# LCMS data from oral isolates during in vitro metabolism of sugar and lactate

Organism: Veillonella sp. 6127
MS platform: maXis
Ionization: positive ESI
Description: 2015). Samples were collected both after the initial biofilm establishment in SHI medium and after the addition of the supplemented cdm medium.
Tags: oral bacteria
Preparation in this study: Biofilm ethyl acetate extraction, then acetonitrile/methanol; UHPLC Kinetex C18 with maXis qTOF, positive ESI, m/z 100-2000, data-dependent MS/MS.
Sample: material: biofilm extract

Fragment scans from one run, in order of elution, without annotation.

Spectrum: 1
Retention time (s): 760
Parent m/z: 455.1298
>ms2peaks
116.0533 : 0.28;
121.0972 : 0.10;
172.1170 : 0.18;
185.1290 : 0.10;
415.1861 : 1.00;
416.1863 : 0.18;
417.1834 : 0.22;
435.3306 : 0.12;
437.3060 : 0.11;
453.4294 : 0.10

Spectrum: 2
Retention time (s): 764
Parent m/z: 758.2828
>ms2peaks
116.0516 : 0.15;
172.1151 : 0.58;
184.0729 : 0.24;
415.1840 : 0.32;
417.1852 : 0.11;
439.1312 : 1.00;
440.1359 : 0.25;
441.1294 : 0.66;
442.1335 : 0.12;
443.1234 : 0.15

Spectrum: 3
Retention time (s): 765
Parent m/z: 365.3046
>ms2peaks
109.1042 : 0.04;
115.0558 : 0.05;
137.1273 : 0.04;
168.9885 : 0.04;
201.1603 : 0.05;
226.9443 : 0.05;
275.2737 : 0.04;
299.2716 : 0.04;
340.2435 : 0.05;
365.2992 : 1.00

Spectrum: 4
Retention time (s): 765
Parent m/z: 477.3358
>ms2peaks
149.0626 : 0.08;
172.1145 : 0.08;
439.1296 : 0.38;
461.2949 : 0.06;
474.1086 : 0.07;
474.4079 : 0.09;
475.0900 : 0.11;
475.3184 : 0.39;
475.4012 : 0.08;
477.3313 : 1.00

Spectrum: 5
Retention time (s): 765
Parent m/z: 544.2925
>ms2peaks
150.1275 : 0.31;
173.0746 : 0.22;
183.1176 : 0.35;
196.1112 : 1.00;
197.1135 : 0.22;
260.0740 : 0.30;
293.1877 : 0.39;
294.1885 : 0.19;
307.2062 : 0.29;
308.1962 : 0.25

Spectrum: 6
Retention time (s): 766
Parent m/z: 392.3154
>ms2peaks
118.9216 : 0.05;
172.1091 : 0.05;
194.1099 : 0.06;
204.0864 : 0.06;
310.3125 : 0.12;
323.2836 : 0.05;
335.3055 : 0.05;
349.3337 : 0.06;
372.2577 : 0.06;
392.3100 : 1.00

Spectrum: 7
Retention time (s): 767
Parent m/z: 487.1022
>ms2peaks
156.1377 : 0.31;
186.0002 : 0.09;
201.1940 : 0.09;
312.2894 : 0.11;
421.3334 : 0.09;
445.3473 : 0.15;
449.3068 : 0.10;
484.4707 : 0.36;
485.3761 : 1.00;
485.4791 : 0.15

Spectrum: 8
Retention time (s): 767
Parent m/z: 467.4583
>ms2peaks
130.1681 : 0.14;
172.1149 : 0.13;
183.1849 : 0.17;
311.2934 : 0.22;
425.2848 : 0.11;
464.1156 : 0.10;
464.4088 : 0.26;
465.3254 : 0.24;
465.4202 : 0.12;
467.4525 : 1.00

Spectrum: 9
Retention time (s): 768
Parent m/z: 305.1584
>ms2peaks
137.1293 : 0.08;
166.8887 : 0.05;
204.0821 : 0.11;
215.1875 : 0.08;
305.1559 : 1.00

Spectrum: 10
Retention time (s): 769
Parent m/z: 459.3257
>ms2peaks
97.0622 : 0.39;
129.0757 : 0.42;
172.1139 : 0.47;
181.1516 : 0.39;
421.2699 : 0.41;
440.3527 : 0.54;
446.3071 : 0.43;
453.8011 : 0.50;
457.3048 : 1.00;
457.3547 : 0.58

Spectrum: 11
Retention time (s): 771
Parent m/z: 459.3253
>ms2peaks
135.1254 : 0.09;
150.1319 : 0.09;
187.1360 : 0.10;
204.0888 : 0.08;
215.1815 : 0.09;
335.2354 : 0.11;
419.2776 : 0.10;
457.2985 : 0.22;
457.3569 : 0.11;
459.3190 : 1.00

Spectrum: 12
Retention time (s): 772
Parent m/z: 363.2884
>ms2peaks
143.0840 : 0.05;
149.0220 : 0.06;
158.9635 : 0.15;
167.9907 : 0.10;
226.9488 : 0.08;
251.1284 : 0.06;
348.2846 : 0.05;
361.2788 : 0.06;
361.3087 : 0.05;
363.2841 : 1.00

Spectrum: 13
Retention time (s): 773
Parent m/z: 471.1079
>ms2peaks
116.0517 : 0.20;
172.1141 : 0.52;
173.1145 : 0.09;
196.1249 : 0.05;
265.1579 : 0.05;
268.0212 : 0.08;
468.4511 : 0.05;
469.3516 : 0.11;
469.4425 : 0.06;
471.1013 : 1.00

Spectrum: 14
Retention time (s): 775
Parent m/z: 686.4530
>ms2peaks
150.1269 : 0.03;
172.1207 : 0.03;
184.0694 : 0.02;
202.9911 : 0.03;
217.1011 : 0.03;
265.1763 : 0.03;
431.1624 : 0.05;
445.2843 : 0.03;
684.4742 : 0.04;
686.4451 : 1.00

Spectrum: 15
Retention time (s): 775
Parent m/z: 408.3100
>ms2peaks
116.0516 : 0.14;
117.0556 : 0.02;
128.1429 : 0.03;
172.1148 : 1.00;
173.1174 : 0.13;
184.0715 : 0.03;
204.0865 : 0.32;
205.0905 : 0.04;
264.2677 : 0.02;
408.3060 : 0.20

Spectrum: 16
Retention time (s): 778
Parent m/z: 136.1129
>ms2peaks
93.0688 : 0.06;
106.0671 : 0.06;
118.0666 : 0.04;
120.0824 : 0.11;
121.0901 : 0.36;
122.0916 : 0.06;
123.0905 : 0.02;
133.0917 : 0.02;
134.0997 : 0.17;
136.1143 : 1.00

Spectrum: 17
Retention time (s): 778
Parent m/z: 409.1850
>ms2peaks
116.0547 : 0.14;
128.1442 : 0.03;
135.0063 : 0.01;
172.1188 : 1.00;
173.1224 : 0.08;
174.1148 : 0.02;
204.0908 : 0.22;
205.0949 : 0.02;
206.0845 : 0.01;
336.3313 : 0.01

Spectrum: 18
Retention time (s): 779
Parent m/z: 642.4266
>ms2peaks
150.1293 : 0.04;
172.1157 : 0.03;
236.0586 : 0.05;
310.3082 : 0.04;
315.2086 : 0.03;
600.4937 : 0.03;
639.4169 : 0.03;
640.3303 : 0.03;
640.5844 : 0.07;
642.4282 : 1.00

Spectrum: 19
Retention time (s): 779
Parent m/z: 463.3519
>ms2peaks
145.1048 : 0.07;
157.0968 : 0.11;
247.1645 : 0.07;
396.9101 : 0.08;
403.3106 : 0.08;
405.3075 : 0.07;
460.3323 : 0.10;
460.3936 : 0.11;
461.3421 : 0.75;
463.3508 : 1.00

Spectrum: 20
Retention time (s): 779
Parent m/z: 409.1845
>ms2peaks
116.0537 : 0.14;
128.1436 : 0.05;
172.1161 : 1.00;
173.1207 : 0.06;
174.1125 : 0.06;
204.0881 : 0.46;
319.3016 : 0.11;
336.3250 : 0.23;
337.3286 : 0.10;
369.2758 : 0.18

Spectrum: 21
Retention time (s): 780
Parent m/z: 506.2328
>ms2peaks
172.9907 : 0.55;
302.1378 : 0.41;
334.1116 : 0.22;
377.0764 : 0.18;
377.1004 : 0.19;
463.3476 : 0.17;
464.3089 : 0.16;
465.3341 : 0.26;
503.4465 : 0.16;
504.4399 : 1.00

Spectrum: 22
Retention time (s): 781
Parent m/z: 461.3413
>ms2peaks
136.0871 : 0.13;
172.1142 : 0.14;
192.0740 : 0.16;
321.3105 : 0.13;
337.2388 : 0.13;
375.1884 : 0.13;
414.2855 : 0.13;
442.4349 : 0.13;
459.2731 : 0.19;
459.3134 : 1.00

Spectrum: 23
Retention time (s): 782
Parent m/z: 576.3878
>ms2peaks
150.1277 : 0.04;
172.1171 : 0.04;
518.3811 : 0.04;
570.1326 : 0.03;
573.0555 : 0.03;
573.4212 : 0.06;
573.5096 : 0.03;
574.5269 : 0.16;
574.6178 : 0.04;
576.3800 : 1.00

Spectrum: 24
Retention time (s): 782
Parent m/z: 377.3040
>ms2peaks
107.9656 : 0.71;
123.1181 : 0.65;
149.0213 : 0.73;
223.1538 : 0.72;
234.0212 : 0.65;
256.2699 : 0.90;
308.8796 : 0.75;
317.2818 : 0.67;
334.3144 : 1.00;
337.2844 : 0.78

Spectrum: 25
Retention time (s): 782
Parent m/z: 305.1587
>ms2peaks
146.9979 : 1.00;
181.0820 : 0.59;
204.0944 : 0.82;
208.0741 : 0.62;
235.8423 : 0.48;
285.2709 : 0.46;
303.1493 : 0.82;
303.2567 : 0.82

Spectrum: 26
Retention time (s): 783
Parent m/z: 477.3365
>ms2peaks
116.0546 : 0.03;
435.2747 : 0.03;
437.2772 : 0.03;
445.3003 : 0.05;
461.3377 : 0.03;
474.3021 : 0.03;
475.0948 : 0.03;
475.3150 : 0.42;
475.4007 : 0.05;
477.3300 : 1.00

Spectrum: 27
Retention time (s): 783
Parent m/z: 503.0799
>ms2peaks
116.0510 : 0.19;
172.1142 : 1.00;
173.1170 : 0.12;
174.1110 : 0.04;
311.2953 : 0.03;
459.3178 : 0.04;
461.3346 : 0.09;
462.3370 : 0.03;
501.3416 : 0.03;
501.4251 : 0.04

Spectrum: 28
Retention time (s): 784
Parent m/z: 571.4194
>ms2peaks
130.1561 : 0.31;
150.1255 : 0.69;
172.1146 : 0.59;
173.0768 : 0.20;
282.2759 : 0.38;
365.0847 : 0.20;
568.4933 : 0.24;
569.3801 : 0.35;
569.4366 : 0.74;
571.4126 : 1.00

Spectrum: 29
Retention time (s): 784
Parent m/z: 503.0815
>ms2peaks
116.0525 : 0.39;
172.1139 : 1.00;
173.1177 : 0.07;
459.3227 : 0.11;
461.3358 : 0.13;
462.3391 : 0.04;
463.3514 : 0.04;
465.3269 : 0.05;
500.4130 : 0.05;
501.3416 : 0.05

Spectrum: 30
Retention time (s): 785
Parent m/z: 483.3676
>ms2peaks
172.1131 : 0.41;
174.1091 : 0.30;
226.2115 : 0.49;
236.0584 : 0.77;
275.1286 : 0.37;
276.1244 : 0.83;
480.3506 : 0.51;
480.5440 : 0.90;
481.3545 : 0.85;
481.5503 : 1.00

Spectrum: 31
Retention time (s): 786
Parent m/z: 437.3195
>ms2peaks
172.1164 : 0.20;
196.1119 : 0.26;
220.0801 : 0.16;
236.0603 : 0.21;
248.1076 : 0.19;
311.3098 : 0.14;
419.3297 : 0.13;
421.3368 : 0.22;
435.3196 : 0.42;
437.3158 : 1.00

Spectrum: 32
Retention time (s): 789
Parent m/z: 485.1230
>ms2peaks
116.0500 : 0.22;
150.1259 : 0.36;
445.2650 : 0.17;
445.3004 : 0.18;
447.3166 : 0.17;
482.4640 : 0.20;
482.5243 : 0.19;
483.3495 : 0.36;
483.4756 : 0.22;
485.1172 : 1.00

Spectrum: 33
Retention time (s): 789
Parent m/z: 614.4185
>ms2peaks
120.9644 : 0.33;
150.1279 : 0.71;
164.0058 : 0.55;
173.0758 : 0.46;
463.3623 : 0.29;
479.3368 : 0.31;
571.3624 : 1.00;
572.3908 : 0.36;
612.4395 : 0.42;
612.5320 : 0.49

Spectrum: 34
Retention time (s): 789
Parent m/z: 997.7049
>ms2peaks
172.1129 : 0.06;
226.9518 : 0.07;
471.1024 : 0.15;
473.0962 : 0.12;
474.1021 : 0.07;
477.3266 : 0.09;
506.0858 : 0.06;
546.3069 : 0.08;
548.3083 : 0.06;
997.6906 : 1.00

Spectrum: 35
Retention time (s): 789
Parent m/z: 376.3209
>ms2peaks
95.0803 : 0.53;
167.9889 : 0.62;
189.1587 : 0.46;
260.8877 : 0.58;
281.0113 : 0.46;
317.2801 : 0.82;
318.2818 : 0.51;
337.2387 : 0.50;
374.2957 : 0.53;
374.3372 : 1.00

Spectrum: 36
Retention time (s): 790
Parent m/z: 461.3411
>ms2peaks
95.0978 : 0.09;
147.1136 : 0.09;
158.9609 : 0.11;
241.1561 : 0.09;
419.2939 : 0.11;
421.3035 : 0.10;
441.2967 : 0.09;
458.3114 : 0.11;
459.3193 : 1.00;
459.3724 : 0.13

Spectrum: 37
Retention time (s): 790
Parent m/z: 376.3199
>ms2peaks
153.0525 : 0.10;
162.1331 : 0.12;
172.1105 : 0.09;
173.1142 : 0.08;
331.6519 : 0.09;
333.2812 : 0.10;
334.3078 : 0.10;
374.2614 : 0.10;
374.2950 : 0.08;
376.3148 : 1.00

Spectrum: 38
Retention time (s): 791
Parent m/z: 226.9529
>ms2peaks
142.1641 : 0.79;
143.9685 : 0.60;
148.9636 : 0.68;
167.1405 : 0.79;
184.1991 : 0.94;
185.1023 : 0.63;
198.0777 : 0.45;
211.1194 : 1.00;
212.1299 : 0.84

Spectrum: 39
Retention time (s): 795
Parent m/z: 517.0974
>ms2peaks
150.1270 : 0.34;
172.1155 : 0.36;
475.3110 : 0.32;
477.3350 : 1.00;
478.3331 : 0.38;
479.3448 : 0.43;
500.0983 : 0.23;
514.3848 : 0.20;
514.4449 : 0.45;
515.4381 : 0.28

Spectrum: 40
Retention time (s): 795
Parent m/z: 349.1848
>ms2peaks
128.1428 : 0.07;
156.1371 : 0.11;
160.1161 : 0.08;
165.1463 : 0.09;
207.0180 : 0.07;
213.1998 : 0.09;
264.2689 : 0.10;
293.2375 : 0.10;
347.3560 : 0.08;
349.1836 : 1.00

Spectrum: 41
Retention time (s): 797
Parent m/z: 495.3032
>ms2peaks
310.3095 : 0.97;
328.3192 : 0.29;
330.2804 : 0.13;
360.3220 : 0.25;
453.4012 : 0.19;
457.3131 : 0.20;
492.4547 : 0.24;
493.3360 : 0.28;
493.4567 : 0.15;
495.2979 : 1.00

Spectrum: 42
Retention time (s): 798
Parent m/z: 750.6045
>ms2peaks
145.9969 : 0.07;
146.9748 : 0.06;
184.0739 : 0.12;
301.1405 : 0.23;
327.2188 : 0.08;
361.3246 : 0.06;
413.2649 : 1.00;
414.2675 : 0.30;
415.2688 : 0.08;
475.3815 : 0.09

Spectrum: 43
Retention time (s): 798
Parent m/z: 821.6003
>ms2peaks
217.1063 : 0.12;
394.3010 : 0.10;
414.2666 : 0.16;
428.2662 : 0.12;
433.2850 : 0.18;
475.3848 : 0.18;
481.3505 : 0.14;
751.5226 : 0.10;
819.5975 : 0.12;
821.5953 : 1.00

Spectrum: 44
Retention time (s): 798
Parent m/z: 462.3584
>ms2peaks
134.9992 : 0.01;
166.0825 : 0.01;
216.9237 : 0.01;
303.3041 : 0.01;
319.2645 : 0.01;
459.3242 : 0.02;
460.3260 : 0.02;
460.3969 : 0.01;
460.8054 : 0.01;
462.3546 : 1.00

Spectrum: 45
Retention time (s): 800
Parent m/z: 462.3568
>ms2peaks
150.1271 : 0.39;
151.1296 : 0.05;
184.0657 : 0.03;
226.9536 : 0.03;
422.3156 : 0.03;
459.3227 : 0.07;
459.3795 : 0.03;
460.3307 : 0.07;
460.3944 : 0.07;
462.3502 : 1.00

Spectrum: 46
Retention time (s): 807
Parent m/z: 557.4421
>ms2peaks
150.1264 : 0.01;
164.1450 : 0.01;
282.2767 : 0.02;
309.2842 : 0.01;
352.8975 : 0.01;
515.4142 : 0.01;
554.4730 : 0.01;
555.3975 : 0.01;
555.4584 : 0.02;
557.4374 : 1.00

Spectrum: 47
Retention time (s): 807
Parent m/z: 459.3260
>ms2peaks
226.9520 : 0.09;
293.2166 : 0.12;
417.3189 : 0.10;
418.3084 : 0.11;
418.4005 : 0.26;
422.3478 : 0.08;
456.3526 : 0.07;
457.2560 : 0.09;
457.3343 : 0.16;
459.3224 : 1.00

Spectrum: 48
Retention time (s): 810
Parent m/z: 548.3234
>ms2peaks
150.1267 : 0.64;
196.1139 : 0.56;
289.2535 : 0.33;
298.3480 : 0.31;
481.3644 : 0.32;
509.3124 : 0.38;
546.3069 : 0.45;
546.3674 : 0.32;
546.5061 : 1.00;
548.3200 : 0.82

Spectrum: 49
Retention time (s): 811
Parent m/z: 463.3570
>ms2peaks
242.2917 : 0.03;
296.2887 : 0.02;
297.2962 : 0.02;
302.1355 : 0.02;
403.3220 : 0.02;
420.3344 : 0.02;
460.3299 : 0.03;
460.4019 : 0.03;
461.3389 : 0.36;
463.3539 : 1.00

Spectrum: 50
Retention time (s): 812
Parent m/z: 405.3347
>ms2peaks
149.0227 : 0.14;
182.1053 : 0.09;
184.0708 : 0.10;
185.1419 : 0.09;
187.1485 : 0.10;
261.1472 : 0.08;
345.3130 : 0.11;
403.2938 : 0.14;
403.3581 : 0.10;
405.3319 : 1.00

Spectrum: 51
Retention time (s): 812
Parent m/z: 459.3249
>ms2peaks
209.0790 : 0.11;
226.9623 : 0.11;
415.1118 : 0.13;
416.1185 : 0.17;
416.3024 : 0.13;
417.3169 : 0.17;
418.4031 : 0.23;
457.3111 : 0.25;
457.4569 : 0.40;
459.3202 : 1.00

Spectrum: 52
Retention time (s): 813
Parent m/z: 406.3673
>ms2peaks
96.0774 : 0.03;
135.0028 : 0.05;
148.0217 : 0.03;
168.0018 : 0.03;
184.0738 : 0.05;
226.9415 : 0.03;
287.0983 : 0.03;
388.3071 : 0.04;
404.2978 : 0.03;
406.3640 : 1.00

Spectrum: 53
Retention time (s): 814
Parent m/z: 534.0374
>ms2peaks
150.1252 : 0.36;
282.2789 : 0.71;
300.2939 : 0.26;
310.3111 : 0.19;
463.3577 : 0.35;
494.0962 : 0.19;
495.3432 : 0.20;
531.4734 : 0.23;
532.4844 : 1.00;
534.0363 : 0.31

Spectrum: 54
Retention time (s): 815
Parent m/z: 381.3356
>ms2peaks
109.1006 : 0.03;
123.0816 : 0.03;
123.1169 : 0.03;
147.1197 : 0.03;
150.1282 : 0.03;
172.1133 : 0.03;
243.9477 : 0.03;
307.2334 : 0.03;
367.3611 : 0.03;
381.3323 : 1.00

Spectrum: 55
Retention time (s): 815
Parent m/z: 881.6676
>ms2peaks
217.1034 : 0.15;
441.2952 : 0.26;
442.2970 : 0.10;
461.3383 : 0.28;
462.3437 : 0.14;
463.3530 : 1.00;
464.3570 : 0.42;
465.3673 : 0.08;
466.5343 : 0.18;
881.6604 : 0.09

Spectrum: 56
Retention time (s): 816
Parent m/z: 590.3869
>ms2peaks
150.1273 : 1.00;
151.1307 : 0.29;
173.0797 : 0.74;
375.2523 : 0.20;
408.3235 : 0.10;
568.9404 : 0.11;
588.3766 : 0.11;
588.4454 : 0.17;
588.5493 : 0.30;
590.3821 : 0.46

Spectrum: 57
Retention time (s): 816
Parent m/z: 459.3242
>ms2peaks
218.1066 : 0.10;
296.2957 : 0.10;
303.2280 : 0.11;
330.2320 : 0.12;
417.3167 : 0.16;
419.3261 : 0.15;
435.7951 : 0.11;
451.8228 : 0.10;
457.3136 : 0.19;
459.3230 : 1.00

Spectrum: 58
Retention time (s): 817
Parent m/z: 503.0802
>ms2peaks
116.0528 : 0.07;
172.1150 : 0.20;
459.3246 : 0.09;
460.3263 : 0.09;
461.3386 : 0.23;
462.3389 : 0.12;
463.3534 : 1.00;
464.3563 : 0.32;
500.4359 : 0.08;
501.3298 : 0.06

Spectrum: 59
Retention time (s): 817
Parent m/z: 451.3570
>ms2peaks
172.1211 : 0.06;
175.0710 : 0.08;
240.0901 : 0.08;
282.2755 : 0.07;
304.1784 : 0.07;
371.1587 : 0.07;
448.2469 : 0.07;
448.3841 : 0.11;
449.3377 : 0.56;
451.3552 : 1.00

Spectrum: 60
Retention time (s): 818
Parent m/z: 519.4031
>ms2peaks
136.1139 : 0.16;
150.1269 : 0.15;
270.3152 : 0.15;
282.0742 : 0.19;
477.3392 : 0.35;
478.3391 : 0.22;
479.3488 : 0.22;
481.3566 : 0.16;
517.4515 : 0.16;
519.4010 : 1.00

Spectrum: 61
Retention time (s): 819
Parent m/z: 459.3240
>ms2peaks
172.1149 : 0.24;
394.1560 : 0.27;
395.1507 : 0.15;
417.2954 : 0.21;
443.3183 : 0.15;
456.3502 : 0.19;
457.2760 : 0.21;
457.3120 : 0.31;
457.3709 : 0.16;
459.3223 : 1.00

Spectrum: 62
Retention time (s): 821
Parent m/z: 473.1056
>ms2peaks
116.0531 : 0.33;
172.1148 : 0.67;
270.9780 : 0.19;
289.8884 : 0.12;
302.9096 : 0.12;
431.3398 : 0.26;
470.4675 : 0.16;
471.1057 : 1.00;
471.3855 : 0.17;
473.1024 : 0.86

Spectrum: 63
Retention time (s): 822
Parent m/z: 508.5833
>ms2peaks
283.2614 : 0.08;
441.2981 : 1.00;
442.2995 : 0.22;
443.3059 : 0.06;
464.3532 : 0.07;
465.3689 : 0.11;
468.2324 : 0.05;
505.3494 : 0.05;
506.4692 : 0.21;
508.5791 : 0.32

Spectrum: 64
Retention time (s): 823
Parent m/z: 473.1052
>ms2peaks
116.0528 : 0.52;
172.1189 : 0.24;
175.1081 : 0.11;
183.1166 : 0.18;
270.9805 : 0.19;
435.3275 : 0.11;
471.1012 : 1.00;
471.3290 : 0.16;
471.3773 : 0.11;
473.1003 : 0.46

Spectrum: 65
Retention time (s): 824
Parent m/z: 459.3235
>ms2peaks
174.1402 : 0.11;
179.0380 : 0.11;
208.1679 : 0.11;
416.2697 : 0.22;
417.3150 : 0.15;
456.3262 : 0.14;
456.4586 : 0.15;
457.3087 : 0.29;
457.4596 : 0.12;
459.3201 : 1.00

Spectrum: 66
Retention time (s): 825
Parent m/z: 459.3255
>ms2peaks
417.3069 : 0.55;
419.3288 : 0.44;
431.3405 : 0.26;
439.3649 : 0.29;
456.3456 : 0.30;
456.4555 : 0.60;
457.2766 : 0.38;
457.3081 : 0.92;
457.4480 : 0.39;
459.3244 : 1.00

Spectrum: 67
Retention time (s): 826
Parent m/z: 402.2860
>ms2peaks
167.9914 : 0.07;
172.1169 : 0.09;
173.1148 : 0.06;
206.0997 : 0.06;
249.1147 : 0.08;
320.2025 : 0.63;
321.2061 : 0.14;
322.2012 : 0.13;
362.9146 : 0.08;
402.2804 : 1.00

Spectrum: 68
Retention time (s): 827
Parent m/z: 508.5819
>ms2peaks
283.2620 : 0.09;
441.2951 : 0.36;
442.2975 : 0.27;
464.3574 : 0.12;
465.3691 : 0.38;
466.3696 : 0.27;
505.4561 : 0.12;
506.4154 : 0.10;
506.4699 : 0.24;
508.5782 : 1.00

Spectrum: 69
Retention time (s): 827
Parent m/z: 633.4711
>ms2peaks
109.0996 : 0.15;
150.1271 : 0.30;
495.4413 : 0.43;
514.4294 : 0.16;
573.4397 : 0.22;
630.4586 : 0.23;
630.5731 : 0.23;
631.4617 : 0.68;
631.5259 : 0.20;
633.4638 : 1.00

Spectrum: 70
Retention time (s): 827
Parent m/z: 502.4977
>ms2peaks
199.1799 : 0.19;
455.4195 : 0.18;
459.3190 : 0.22;
461.3369 : 1.00;
462.3435 : 0.21;
463.3526 : 1.00;
464.3584 : 0.31;
465.3660 : 0.22;
500.4201 : 0.12;
502.4940 : 0.36

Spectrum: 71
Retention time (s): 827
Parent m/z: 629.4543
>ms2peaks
150.1276 : 0.48;
151.1282 : 0.15;
173.0784 : 0.37;
560.5060 : 0.48;
561.5057 : 0.38;
573.4356 : 0.19;
626.5665 : 0.15;
626.6625 : 0.13;
627.4390 : 0.43;
629.4510 : 1.00

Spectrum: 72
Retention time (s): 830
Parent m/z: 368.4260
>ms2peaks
95.0871 : 0.08;
108.0038 : 0.08;
136.1070 : 0.06;
164.9214 : 0.06;
211.0724 : 0.08;
298.1554 : 0.08;
317.1993 : 0.07;
366.1462 : 0.13;
366.3685 : 0.10;
368.4241 : 1.00

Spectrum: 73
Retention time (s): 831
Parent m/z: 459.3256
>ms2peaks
150.0356 : 0.27;
167.9928 : 1.00;
177.0474 : 0.34;
195.0602 : 0.52;
196.0588 : 0.20;
417.3170 : 0.29;
457.3047 : 0.17;
457.3428 : 0.14;
457.4544 : 0.14;
459.3240 : 0.76

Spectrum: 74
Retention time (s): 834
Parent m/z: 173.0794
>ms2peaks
134.0943 : 0.12;
135.1056 : 0.09;
145.0751 : 0.07;
157.0885 : 0.15;
159.0928 : 0.12;
160.1035 : 0.09;
173.0770 : 1.00

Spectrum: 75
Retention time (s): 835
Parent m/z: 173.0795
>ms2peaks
117.0566 : 0.13;
131.0763 : 0.10;
135.1125 : 0.10;
147.0907 : 0.12;
158.0862 : 0.07;
160.0908 : 0.08;
173.0770 : 1.00

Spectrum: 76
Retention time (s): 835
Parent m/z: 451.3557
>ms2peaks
163.1522 : 0.14;
169.0306 : 0.11;
185.8899 : 0.12;
206.1082 : 0.12;
228.2273 : 0.13;
413.2215 : 0.12;
448.3634 : 0.22;
449.3364 : 0.41;
449.3712 : 0.21;
451.3544 : 1.00

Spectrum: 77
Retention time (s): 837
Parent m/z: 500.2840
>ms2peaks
150.1301 : 0.24;
418.2870 : 0.16;
457.3462 : 0.18;
459.3262 : 0.14;
461.3387 : 1.00;
462.3405 : 0.31;
463.3504 : 0.51;
498.4149 : 0.16;
498.5039 : 0.17;
500.2815 : 0.35

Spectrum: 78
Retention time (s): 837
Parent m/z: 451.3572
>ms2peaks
193.1252 : 0.15;
229.2398 : 0.15;
284.2893 : 0.20;
407.3309 : 0.19;
430.8116 : 0.14;
448.3144 : 0.17;
448.3811 : 0.20;
449.3491 : 0.37;
449.3769 : 0.42;
451.3530 : 1.00

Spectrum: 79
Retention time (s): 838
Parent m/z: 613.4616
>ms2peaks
150.1272 : 0.49;
158.9623 : 0.12;
172.1107 : 0.13;
173.0785 : 0.20;
345.2079 : 0.15;
610.5391 : 0.20;
611.4418 : 1.00;
611.4983 : 0.18;
611.5352 : 0.21;
613.4557 : 0.72

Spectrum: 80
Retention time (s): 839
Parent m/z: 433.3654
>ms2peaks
95.0850 : 0.08;
158.9632 : 0.11;
167.9945 : 0.06;
226.9506 : 0.29;
252.8807 : 0.07;
373.3428 : 0.11;
374.3516 : 0.07;
430.3655 : 0.07;
431.3333 : 0.18;
433.3622 : 1.00

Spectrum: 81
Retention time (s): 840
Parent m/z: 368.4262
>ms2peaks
165.9785 : 0.12;
187.1457 : 0.09;
210.1566 : 0.08;
218.9245 : 0.10;
237.2154 : 0.10;
252.9566 : 0.08;
282.3127 : 0.09;
301.2040 : 0.11;
366.1382 : 0.10;
368.4246 : 1.00

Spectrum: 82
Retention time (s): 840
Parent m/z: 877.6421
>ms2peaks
158.9648 : 0.28;
172.1147 : 0.21;
217.1031 : 0.21;
226.9512 : 0.24;
336.9346 : 0.17;
365.1406 : 0.16;
465.3731 : 0.14;
471.1060 : 0.39;
473.1055 : 0.24;
877.6387 : 1.00

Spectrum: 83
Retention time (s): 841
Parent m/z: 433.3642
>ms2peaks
150.1355 : 0.05;
167.9950 : 0.10;
172.1133 : 0.08;
185.1202 : 0.05;
226.9573 : 0.10;
249.1443 : 0.05;
277.2464 : 0.06;
394.3142 : 0.06;
431.3325 : 0.21;
433.3632 : 1.00

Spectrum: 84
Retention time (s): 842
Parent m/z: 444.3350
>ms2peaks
95.0851 : 0.14;
116.0532 : 0.24;
118.0472 : 0.15;
147.1151 : 0.15;
150.1270 : 0.20;
263.1613 : 0.14;
321.1673 : 0.14;
365.3236 : 0.14;
442.7195 : 0.13;
444.3304 : 1.00

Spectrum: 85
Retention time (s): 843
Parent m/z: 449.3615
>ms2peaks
150.0894 : 0.08;
152.0143 : 0.22;
153.0157 : 0.14;
154.0159 : 0.11;
364.9586 : 0.07;
407.3271 : 0.10;
446.3721 : 0.12;
447.2765 : 0.07;
447.3720 : 0.15;
449.3600 : 1.00

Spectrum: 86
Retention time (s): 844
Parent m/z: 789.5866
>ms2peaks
150.1268 : 0.21;
172.1162 : 0.08;
184.0697 : 0.14;
217.1043 : 0.09;
226.9493 : 0.17;
764.1892 : 0.10;
786.5206 : 0.07;
786.5819 : 0.07;
787.6132 : 0.11;
789.5842 : 1.00

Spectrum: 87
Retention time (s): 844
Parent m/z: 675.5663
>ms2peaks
129.9920 : 0.18;
150.1284 : 1.00;
259.1635 : 0.64;
471.3454 : 0.40;
539.3344 : 0.22;
607.3208 : 0.55;
608.3160 : 0.24;
673.4061 : 0.20;
673.5275 : 0.20;
675.5633 : 0.78

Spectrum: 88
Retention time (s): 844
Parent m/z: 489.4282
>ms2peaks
167.9944 : 0.21;
170.1168 : 0.16;
172.1168 : 0.17;
199.1769 : 0.24;
445.3466 : 0.15;
447.3538 : 0.15;
449.3542 : 1.00;
450.3606 : 0.31;
487.4189 : 0.15;
489.4249 : 0.95

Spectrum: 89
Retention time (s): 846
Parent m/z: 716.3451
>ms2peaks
150.1272 : 1.00;
151.1315 : 0.16;
156.1385 : 0.12;
172.1169 : 0.13;
173.1186 : 0.12;
356.1148 : 0.25;
588.5332 : 0.18;
713.4600 : 0.12;
713.6039 : 0.22;
716.3362 : 0.68

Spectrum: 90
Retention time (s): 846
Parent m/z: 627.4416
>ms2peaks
95.0907 : 0.18;
150.1270 : 0.86;
585.4647 : 0.19;
611.4481 : 0.19;
624.4529 : 0.21;
624.5576 : 0.18;
624.6357 : 0.23;
625.4150 : 0.49;
625.5302 : 0.18;
627.4395 : 1.00

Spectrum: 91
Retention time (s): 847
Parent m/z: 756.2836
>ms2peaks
150.1255 : 1.00;
172.1163 : 0.24;
175.1307 : 0.35;
471.0979 : 0.25;
554.3708 : 0.25;
688.6213 : 0.50;
710.5817 : 0.19;
712.3696 : 0.19;
753.5557 : 0.21;
754.5172 : 0.45

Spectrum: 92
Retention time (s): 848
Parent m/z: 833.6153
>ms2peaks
150.1250 : 0.11;
172.1124 : 0.10;
212.1084 : 0.11;
226.9482 : 0.10;
794.4622 : 0.15;
795.4739 : 0.09;
796.4501 : 0.11;
831.5532 : 0.12;
831.6272 : 0.09;
833.6086 : 1.00

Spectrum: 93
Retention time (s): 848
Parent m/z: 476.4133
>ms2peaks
135.0040 : 0.49;
167.9946 : 0.18;
198.1802 : 0.13;
204.9897 : 0.14;
433.3535 : 0.13;
435.3530 : 0.15;
445.3607 : 0.13;
473.4033 : 0.19;
474.4058 : 0.16;
476.4099 : 1.00

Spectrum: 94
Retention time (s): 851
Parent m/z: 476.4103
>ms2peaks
172.1115 : 0.13;
177.0489 : 0.18;
195.0585 : 0.11;
270.9769 : 0.20;
310.3106 : 0.12;
434.3568 : 0.22;
435.3593 : 0.14;
474.3265 : 0.18;
474.4080 : 0.28;
476.4093 : 1.00

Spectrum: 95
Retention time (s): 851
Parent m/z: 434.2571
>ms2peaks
95.0850 : 0.17;
99.0297 : 0.15;
135.0155 : 0.15;
158.9640 : 0.15;
167.9939 : 0.60;
169.9894 : 0.21;
431.3351 : 0.31;
432.2311 : 0.21;
432.3447 : 0.20;
434.2520 : 1.00

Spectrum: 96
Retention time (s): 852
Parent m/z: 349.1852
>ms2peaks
219.1013 : 0.10;
222.9804 : 0.06;
291.1080 : 0.04;
303.1589 : 0.05;
337.1504 : 0.08;
346.7147 : 0.04;
347.1863 : 0.08;
347.3301 : 0.08;
349.1833 : 1.00

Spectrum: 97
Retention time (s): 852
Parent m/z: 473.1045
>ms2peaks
135.0029 : 0.33;
200.9525 : 0.31;
270.9732 : 0.35;
470.3452 : 0.37;
470.4725 : 0.34;
471.1042 : 1.00;
471.3240 : 0.30;
471.3723 : 0.52;
471.4653 : 0.31;
473.1013 : 0.63

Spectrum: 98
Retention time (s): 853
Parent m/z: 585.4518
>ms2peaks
136.1131 : 0.03;
150.1272 : 0.24;
299.1596 : 0.05;
310.3172 : 0.07;
530.3923 : 0.03;
582.5076 : 0.04;
582.5937 : 0.04;
583.4221 : 0.07;
583.5043 : 0.07;
585.4487 : 1.00

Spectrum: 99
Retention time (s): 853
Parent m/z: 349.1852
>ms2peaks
167.9923 : 0.05;
226.9470 : 0.05;
242.0524 : 0.07;
282.8652 : 0.06;
320.1623 : 0.04;
332.1483 : 0.05;
334.1643 : 0.06;
347.1300 : 0.04;
347.1707 : 0.04;
349.1826 : 1.00

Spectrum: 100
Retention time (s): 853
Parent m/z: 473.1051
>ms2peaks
135.0041 : 0.25;
172.1164 : 0.46;
200.9539 : 0.13;
433.3402 : 0.15;
434.3485 : 0.13;
470.3978 : 0.18;
470.4623 : 0.20;
471.1053 : 0.68;
471.3605 : 0.28;
473.1031 : 1.00

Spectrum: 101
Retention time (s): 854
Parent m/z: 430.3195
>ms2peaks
116.0520 : 0.08;
158.9641 : 0.11;
165.0882 : 0.15;
172.1166 : 0.28;
206.1027 : 0.09;
226.9474 : 0.25;
351.2505 : 0.07;
390.3689 : 1.00;
391.3716 : 0.39;
428.3214 : 0.08

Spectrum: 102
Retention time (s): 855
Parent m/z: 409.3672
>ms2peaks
119.0853 : 0.08;
121.1005 : 0.12;
135.0032 : 0.09;
157.0239 : 0.11;
159.1156 : 0.08;
259.2503 : 0.09;
309.2675 : 0.08;
407.2584 : 0.08;
407.3347 : 0.18;
409.3657 : 1.00

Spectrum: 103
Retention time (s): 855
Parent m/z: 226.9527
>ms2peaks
90.9737 : 0.57;
97.1024 : 0.86;
111.1118 : 0.55;
112.1210 : 0.84;
128.1470 : 0.68;
150.1382 : 0.63;
153.0566 : 0.62;
158.9642 : 0.63;
183.0952 : 0.68;
184.2091 : 1.00

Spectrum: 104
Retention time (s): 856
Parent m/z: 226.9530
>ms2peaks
111.1138 : 0.79;
116.9728 : 1.00;
129.0723 : 0.65;
167.1447 : 0.57;
167.1756 : 0.60;
168.1744 : 0.85;
184.2009 : 0.85;
211.1880 : 0.51;
225.1356 : 0.64;
225.1970 : 0.61

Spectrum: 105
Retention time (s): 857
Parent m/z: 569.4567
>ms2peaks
122.0963 : 0.21;
150.1278 : 0.81;
282.2777 : 0.18;
294.9389 : 0.16;
310.3114 : 0.15;
362.9291 : 0.20;
566.5656 : 0.58;
567.4216 : 0.51;
567.4490 : 0.42;
569.4495 : 1.00

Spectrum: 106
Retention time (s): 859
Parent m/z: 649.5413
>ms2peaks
150.1269 : 0.58;
323.2583 : 0.12;
360.2194 : 0.11;
361.2352 : 0.21;
611.4463 : 0.10;
646.4559 : 0.15;
646.6184 : 0.10;
647.4566 : 0.41;
647.5276 : 0.22;
649.5352 : 1.00

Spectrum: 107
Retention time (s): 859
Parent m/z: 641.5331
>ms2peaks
136.1112 : 0.13;
150.1274 : 0.53;
151.1310 : 0.23;
357.2048 : 0.21;
599.4820 : 0.28;
600.4811 : 0.21;
601.4914 : 0.16;
638.5498 : 0.14;
639.4963 : 0.18;
641.5302 : 1.00

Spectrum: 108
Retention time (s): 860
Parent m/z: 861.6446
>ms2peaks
150.1253 : 0.51;
173.0887 : 0.17;
226.9509 : 0.42;
455.1967 : 0.16;
744.4819 : 0.16;
857.6829 : 0.18;
859.0790 : 0.17;
859.5957 : 0.18;
859.6612 : 0.23;
861.6384 : 1.00

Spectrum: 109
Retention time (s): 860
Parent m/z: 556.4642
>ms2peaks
150.1276 : 0.34;
352.9037 : 0.13;
513.4203 : 0.10;
553.4409 : 0.10;
553.5478 : 0.10;
554.3911 : 0.09;
554.4435 : 0.09;
554.4802 : 0.17;
554.5579 : 0.25;
556.4619 : 1.00

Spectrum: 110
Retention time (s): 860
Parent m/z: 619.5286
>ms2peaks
136.1109 : 0.64;
150.1275 : 1.00;
457.9901 : 0.24;
540.0075 : 0.38;
581.4402 : 0.26;
616.4797 : 0.42;
616.5750 : 0.47;
617.4648 : 0.74;
617.5779 : 0.23;
619.5258 : 0.53

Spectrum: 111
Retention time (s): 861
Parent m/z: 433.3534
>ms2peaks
158.9618 : 0.20;
161.1251 : 0.13;
167.9949 : 0.24;
226.9499 : 1.00;
313.2664 : 0.21;
320.2476 : 0.17;
431.2828 : 0.14;
431.3268 : 0.17;
431.3553 : 0.20;
431.3923 : 0.25

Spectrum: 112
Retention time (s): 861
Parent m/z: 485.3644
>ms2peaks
156.1373 : 0.29;
199.1800 : 1.00;
200.1832 : 0.20;
217.1894 : 0.37;
443.3236 : 0.25;
445.3464 : 0.39;
446.3476 : 0.29;
483.3659 : 0.29;
483.4544 : 0.79;
485.3635 : 0.43

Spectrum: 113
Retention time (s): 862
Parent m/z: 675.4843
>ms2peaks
150.1258 : 1.00;
270.9747 : 0.22;
632.4801 : 0.23;
636.3863 : 0.31;
672.6215 : 0.19;
673.4412 : 0.25;
673.4822 : 0.18;
673.5270 : 0.32;
673.6481 : 0.19;
675.4842 : 0.84

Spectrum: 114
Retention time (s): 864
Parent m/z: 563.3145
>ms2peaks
150.1295 : 1.00;
158.9671 : 0.31;
226.9553 : 0.36;
294.9350 : 0.25;
362.9202 : 0.26;
521.3745 : 0.30;
560.5150 : 0.34;
561.3541 : 0.43;
561.4120 : 0.41;
561.5217 : 0.55

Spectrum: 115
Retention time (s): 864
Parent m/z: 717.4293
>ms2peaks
136.1149 : 0.14;
150.1270 : 0.64;
172.1129 : 0.12;
441.2168 : 0.25;
479.3471 : 0.13;
497.2797 : 0.60;
498.2815 : 0.11;
714.3205 : 0.13;
714.6398 : 0.11;
717.4258 : 1.00

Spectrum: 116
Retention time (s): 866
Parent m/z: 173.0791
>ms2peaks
135.1028 : 0.11;
142.0657 : 0.08;
146.0812 : 0.09;
158.0953 : 0.22;
159.0903 : 0.12;
173.0780 : 1.00

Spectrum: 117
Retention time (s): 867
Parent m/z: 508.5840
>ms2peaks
199.1819 : 0.10;
254.2441 : 0.10;
256.3025 : 0.09;
282.2787 : 0.20;
467.3243 : 0.08;
469.3513 : 0.10;
505.4433 : 0.12;
505.4820 : 0.12;
506.4678 : 0.25;
508.5809 : 1.00

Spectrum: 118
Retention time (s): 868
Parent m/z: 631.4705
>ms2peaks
136.1117 : 0.17;
150.1267 : 1.00;
216.9365 : 0.13;
226.9518 : 0.27;
430.9189 : 0.18;
591.4406 : 0.13;
628.4353 : 0.20;
628.5792 : 0.16;
629.4534 : 0.60;
631.4667 : 0.81
